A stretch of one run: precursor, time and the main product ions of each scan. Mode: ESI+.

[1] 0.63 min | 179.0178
```
101.003=100
104.958=38
121.062=62
170.979=55
```

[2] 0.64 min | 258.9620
```
100.938=25
134.957=100
136.955=39
152.983=38
154.947=36
178.947=41
```

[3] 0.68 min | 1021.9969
```
133.981=42
241.169=14
321.206=4
524.507=4
640.112=8
647.072=4
682.770=28
712.926=11
718.170=4
751.990=23
760.660=24
765.636=34
847.878=21
943.983=100
944.886=33
944.998=29
```

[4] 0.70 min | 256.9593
```
107.081=30
118.919=24
121.062=38
132.972=53
134.956=100
134.974=25
138.098=47
142.966=55
152.954=28
167.912=38
178.939=24
179.963=36
180.928=26
196.917=38
210.101=24
225.024=26
229.051=39
```

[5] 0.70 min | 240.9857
```
127.018=35
134.987=39
162.974=100
184.985=34
194.992=46
196.948=5
212.926=54
```

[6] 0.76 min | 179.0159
```
100.086=27
101.004=100
102.023=24
103.050=19
104.055=30
111.016=25
116.005=36
120.959=27
121.066=36
138.966=25
```

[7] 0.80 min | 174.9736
```
123.959=28
125.010=53
137.966=69
143.054=38
156.966=100
157.959=60
174.974=41
```

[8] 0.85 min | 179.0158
```
100.072=15
101.005=100
102.008=24
121.064=27
122.953=22
125.009=21
127.096=25
134.941=25
160.995=29
```

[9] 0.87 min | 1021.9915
```
101.006=38
230.871=5
305.215=37
426.709=12
483.858=38
514.967=55
528.354=51
562.759=46
570.776=24
575.354=36
596.265=47
679.066=14
729.145=28
753.857=27
754.163=44
764.710=29
779.431=36
922.034=45
943.546=26
943.906=31
944.011=100
944.273=43
945.005=64
945.962=28
```

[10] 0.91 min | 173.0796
```
98.033=9
106.993=82
120.941=77
134.941=63
138.950=70
156.964=100
```

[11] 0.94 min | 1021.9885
```
247.164=5
324.309=25
620.658=24
685.669=5
687.969=5
758.745=26
764.710=28
834.847=22
835.071=32
840.071=26
841.577=23
929.021=24
943.953=71
943.971=28
944.011=100
944.084=42
945.016=27
945.760=25
984.988=24
1003.955=24
```

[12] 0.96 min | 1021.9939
```
100.998=40
229.784=62
615.779=37
655.826=33
662.674=44
668.599=31
706.716=45
795.589=35
799.102=52
943.984=100
944.114=17
944.957=33
949.044=39
949.154=24
965.713=5
```

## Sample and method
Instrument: maXis
Preparation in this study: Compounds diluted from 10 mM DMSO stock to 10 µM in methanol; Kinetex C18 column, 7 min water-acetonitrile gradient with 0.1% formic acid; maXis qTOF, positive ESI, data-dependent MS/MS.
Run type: standard
Method: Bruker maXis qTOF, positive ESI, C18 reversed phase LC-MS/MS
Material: natural product library compound MLS000697739
Title: NIH Natural Products Library
MassIVE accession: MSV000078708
